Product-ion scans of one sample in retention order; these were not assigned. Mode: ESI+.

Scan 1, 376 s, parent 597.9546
m/z,Int.
81.031,34
115.112,73
117.089,48
173.153,100
174.159,19
185.132,69
214.155,50
231.198,25
243.178,40
272.197,18

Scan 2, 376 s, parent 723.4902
m/z,Int.
495.274,6
552.330,4
607.396,6
663.455,21
664.462,4
685.436,100
686.440,25
687.434,7

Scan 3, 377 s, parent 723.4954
m/z,Int.
551.337,5
552.332,5
663.396,4
663.462,19
664.459,14
685.436,100
686.436,38

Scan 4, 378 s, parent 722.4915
m/z,Int.
495.262,9
551.335,10
607.387,15
609.399,4
663.454,32
664.461,12
685.438,100
686.437,25
687.442,5

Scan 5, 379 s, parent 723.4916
m/z,Int.
495.270,5
607.391,8
663.452,17
664.453,7
685.435,100
686.439,31
687.444,5

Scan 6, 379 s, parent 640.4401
m/z,Int.
115.110,7
138.909,8
305.098,7
388.821,7
557.203,7
596.417,9
603.442,7
611.426,9
611.937,9
640.444,100

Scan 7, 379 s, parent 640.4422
m/z,Int.
80.949,7
272.198,4
301.720,4
355.042,4
387.326,5
427.418,4
601.507,4
603.430,7
621.559,5
640.442,100

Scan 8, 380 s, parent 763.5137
m/z,Int.
101.070,100
102.074,12
198.857,8
256.822,9
304.790,11
355.067,8
425.909,8
454.036,8
591.505,10
599.480,8

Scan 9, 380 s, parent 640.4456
m/z,Int.
115.111,3
231.254,2
243.172,2
308.193,2
559.488,1
603.443,2
615.358,2
637.959,2
638.484,3
640.445,100

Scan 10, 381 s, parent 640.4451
m/z,Int.
82.947,1
115.110,1
117.094,1
173.159,1
243.170,2
289.235,1
603.429,1
629.452,1
637.975,2
640.445,100

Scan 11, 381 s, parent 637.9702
m/z,Int.
115.113,72
117.090,100
185.132,44
215.163,47
216.038,49
231.196,67
272.190,66
359.760,49
429.276,56
637.964,64

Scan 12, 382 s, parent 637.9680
m/z,Int.
81.031,72
115.112,81
174.156,48
214.154,54
243.171,39
301.719,52
369.264,54
495.303,40
629.451,54
637.961,100

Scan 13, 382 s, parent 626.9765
m/z,Int.
81.032,38
115.111,100
117.089,31
173.154,79
185.135,33
214.155,48
236.193,23
243.174,21
624.041,52
625.031,19

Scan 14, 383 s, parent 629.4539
m/z,Int.
81.031,68
115.111,100
117.090,45
173.154,90
185.135,51
214.157,84
231.196,44
243.174,37
272.196,25
347.279,28

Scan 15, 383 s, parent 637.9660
m/z,Int.
81.030,27
115.111,21
117.090,15
173.155,100
185.131,14
214.155,95
243.175,51
251.125,15
325.135,13
637.966,32

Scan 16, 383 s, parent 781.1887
m/z,Int.
124.088,6
299.068,8
355.068,7
356.068,8
357.068,16
358.069,9
373.100,7
430.093,7
504.114,7
781.186,100

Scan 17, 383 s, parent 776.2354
m/z,Int.
116.107,35
207.029,25
223.067,39
225.040,26
281.049,65
299.080,22
355.069,80
356.068,31
371.098,100
445.115,27

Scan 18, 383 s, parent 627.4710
m/z,Int.
81.031,85
115.112,80
117.092,21
173.154,100
185.134,96
214.155,96
231.197,42
243.174,24
485.350,24
624.050,26

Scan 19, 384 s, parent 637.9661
m/z,Int.
81.031,31
115.111,80
173.154,100
175.129,23
185.133,28
214.154,41
243.177,33
272.198,24
301.215,26
637.971,62

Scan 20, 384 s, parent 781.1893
m/z,Int.
223.068,6
224.069,6
299.060,6
300.061,7
355.069,5
371.103,5
429.090,8
445.115,8
446.126,7
781.186,100

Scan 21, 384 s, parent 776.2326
m/z,Int.
223.064,27
297.080,27
298.080,26
299.063,31
355.068,100
359.028,38
371.102,94
431.087,29
445.118,47
503.108,29

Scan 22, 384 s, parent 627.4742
m/z,Int.
81.030,44
115.112,75
117.092,16
173.154,100
174.154,17
185.135,44
214.157,74
231.196,43
243.177,25
429.288,21

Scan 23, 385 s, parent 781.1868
m/z,Int.
223.069,6
355.070,10
356.073,9
360.028,9
371.104,14
372.098,6
373.100,9
431.087,7
445.114,5
781.190,100

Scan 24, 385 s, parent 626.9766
m/z,Int.
81.030,42
115.111,89
173.155,100
185.134,44
214.157,74
231.196,32
243.175,35
272.201,32
371.237,31
624.031,35

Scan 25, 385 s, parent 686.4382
m/z,Int.
90.975,1
284.819,1
441.005,1
485.708,1
625.354,2
632.598,1
666.524,1
684.149,1
684.937,1
686.439,100

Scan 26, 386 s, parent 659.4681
m/z,Int.
115.111,43
383.141,21
439.203,37
495.270,74
496.264,24
551.326,100
552.331,29
556.521,13
607.396,68
608.391,18

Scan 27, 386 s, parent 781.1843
m/z,Int.
183.095,6
281.048,6
341.135,6
356.077,8
357.066,9
372.103,7
373.085,9
429.105,6
446.122,8
781.193,100

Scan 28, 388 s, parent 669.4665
m/z,Int.
80.948,11
82.942,11
220.962,14
254.821,17
286.808,12
340.890,14
343.159,13
640.454,38
640.950,23
669.465,100

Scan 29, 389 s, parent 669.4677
m/z,Int.
126.025,4
173.104,4
190.907,4
226.950,4
278.259,4
397.784,5
462.847,4
649.044,4
666.971,4
669.465,100

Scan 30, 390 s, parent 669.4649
m/z,Int.
115.109,3
184.886,2
238.857,2
262.800,2
315.197,2
336.055,2
632.174,2
643.608,2
667.481,3
669.464,100

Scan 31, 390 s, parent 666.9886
m/z,Int.
173.153,41
321.759,38
389.257,38
495.258,64
500.889,40
551.332,100
607.390,63
608.392,38
663.453,85
664.456,36

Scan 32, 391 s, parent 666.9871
m/z,Int.
81.030,52
173.155,57
175.130,39
439.200,81
495.262,100
552.340,56
607.398,90
663.451,56
664.444,56
666.982,60

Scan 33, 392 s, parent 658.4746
m/z,Int.
81.032,38
115.109,46
173.154,100
185.132,43
214.154,17
231.194,27
243.175,38
301.221,24
495.273,17
601.410,17

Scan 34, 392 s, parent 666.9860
m/z,Int.
115.110,80
173.152,57
214.158,57
231.199,100
495.259,48
551.336,64
607.391,74
609.402,45
663.453,53
666.996,95

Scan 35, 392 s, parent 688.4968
m/z,Int.
115.109,5
173.081,10
184.888,5
190.905,6
631.019,5
685.336,10
685.436,100
686.440,35
686.515,7
686.977,6

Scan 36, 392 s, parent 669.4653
m/z,Int.
173.154,1
174.158,1
185.132,1
214.159,1
243.178,1
301.223,1
666.984,2
667.489,2
669.465,100

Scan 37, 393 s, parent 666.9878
m/z,Int.
173.151,67
174.157,40
214.156,31
243.182,44
272.199,90
284.813,34
301.223,32
496.279,31
665.470,32
666.989,100

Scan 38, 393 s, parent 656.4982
m/z,Int.
81.030,26
115.111,100
117.090,19
135.103,14
173.155,79
174.158,16
185.132,37
214.156,49
215.139,17
243.171,16

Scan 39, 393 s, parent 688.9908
m/z,Int.
81.030,9
190.904,9
195.071,9
232.202,10
371.242,10
528.159,9
569.380,9
685.435,100
686.438,45
687.442,24

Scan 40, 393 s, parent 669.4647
m/z,Int.
115.111,2
173.155,2
214.156,1
243.177,1
272.194,1
301.725,1
666.981,1
667.495,1
669.464,100

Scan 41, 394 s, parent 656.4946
m/z,Int.
81.030,50
115.112,33
117.091,45
173.152,100
185.134,85
214.154,85
231.197,28
243.176,36
272.193,50
487.324,32

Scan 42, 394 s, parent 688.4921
m/z,Int.
115.110,20
173.150,9
174.160,9
205.050,9
507.879,10
549.376,10
569.100,9
685.438,100
686.445,56
686.937,9

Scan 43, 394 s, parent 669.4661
m/z,Int.
115.110,2
173.154,1
185.133,1
214.158,1
231.197,1
243.177,1
272.698,1
666.992,1
667.488,1
669.466,100

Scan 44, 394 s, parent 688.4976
m/z,Int.
115.110,24
214.143,8
272.197,17
331.235,9
404.711,8
429.109,11
549.385,8
685.436,100
686.443,63
686.984,10

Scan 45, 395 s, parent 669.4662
m/z,Int.
115.113,1
173.153,1
214.156,1
243.174,1
272.701,1
666.987,3
667.492,3
669.465,100

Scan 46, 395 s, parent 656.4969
m/z,Int.
81.030,19
115.111,98
117.090,29
173.154,100
174.155,21
185.135,49
214.154,75
231.194,26
243.178,22
272.195,29

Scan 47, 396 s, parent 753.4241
m/z,Int.
145.091,13
351.818,13
361.866,15
418.791,16
669.466,100
669.964,45
670.473,15
698.950,17
740.439,13
750.606,14

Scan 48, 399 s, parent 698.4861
m/z,Int.
80.946,19
263.891,13
363.885,12
374.737,14
407.302,14
477.348,13
511.914,15
669.465,20
670.978,19
698.482,100

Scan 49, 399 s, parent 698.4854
m/z,Int.
185.133,4
206.895,4
232.212,4
276.974,3
321.926,4
342.769,5
366.816,4
495.749,4
575.954,4
698.489,100

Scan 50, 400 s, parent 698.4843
m/z,Int.
115.111,2
173.153,2
227.048,2
256.822,2
313.830,2
336.887,2
342.778,2
657.906,2
696.504,4
698.483,100

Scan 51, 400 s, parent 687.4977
m/z,Int.
115.111,9
173.150,13
176.137,10
214.154,17
309.222,12
311.281,10
446.824,11
520.830,10
683.945,10
685.435,100

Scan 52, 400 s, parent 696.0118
m/z,Int.
140.069,67
190.897,69
222.842,76
243.174,69
359.177,65
415.304,94
487.331,90
514.106,100
633.535,69
694.153,82

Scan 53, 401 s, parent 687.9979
m/z,Int.
81.029,9
115.110,10
117.091,10
173.155,15
214.154,32
233.175,10
243.174,11
276.890,9
685.435,100
686.444,60

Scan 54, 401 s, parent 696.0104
m/z,Int.
115.110,50
173.156,91
190.899,46
207.947,35
214.167,32
272.200,79
299.118,34
413.336,41
690.087,31
696.001,100

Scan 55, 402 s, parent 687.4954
m/z,Int.
81.030,29
115.111,34
116.115,16
173.154,25
214.153,48
215.162,11
231.196,30
301.211,10
445.308,10
685.433,100

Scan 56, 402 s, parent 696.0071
m/z,Int.
115.112,67
173.150,76
243.185,47
272.199,100
297.154,50
301.215,42
562.428,44
659.724,41
692.552,38
696.008,52

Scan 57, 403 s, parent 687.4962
m/z,Int.
81.031,26
101.095,12
115.111,36
117.091,17
173.153,30
185.135,21
214.153,24
233.174,18
243.177,19
685.440,100

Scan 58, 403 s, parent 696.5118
m/z,Int.
115.109,87
173.147,46
208.885,40
214.154,100
254.823,43
330.237,43
642.204,61
644.027,40
655.082,45
696.502,78

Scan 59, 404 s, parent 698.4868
m/z,Int.
81.030,1
117.091,1
173.155,2
214.152,1
243.173,1
330.251,1
696.007,2
696.507,1
698.485,100

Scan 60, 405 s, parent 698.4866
m/z,Int.
115.113,2
117.088,1
173.155,2
243.175,1
272.195,1
687.491,1
696.009,2
696.509,2
698.486,100

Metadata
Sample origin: Homo sapiens
Instrument: maXis
Study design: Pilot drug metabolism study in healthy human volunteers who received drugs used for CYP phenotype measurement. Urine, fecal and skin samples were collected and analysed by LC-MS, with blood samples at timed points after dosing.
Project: DrugMetabolism
Keywords: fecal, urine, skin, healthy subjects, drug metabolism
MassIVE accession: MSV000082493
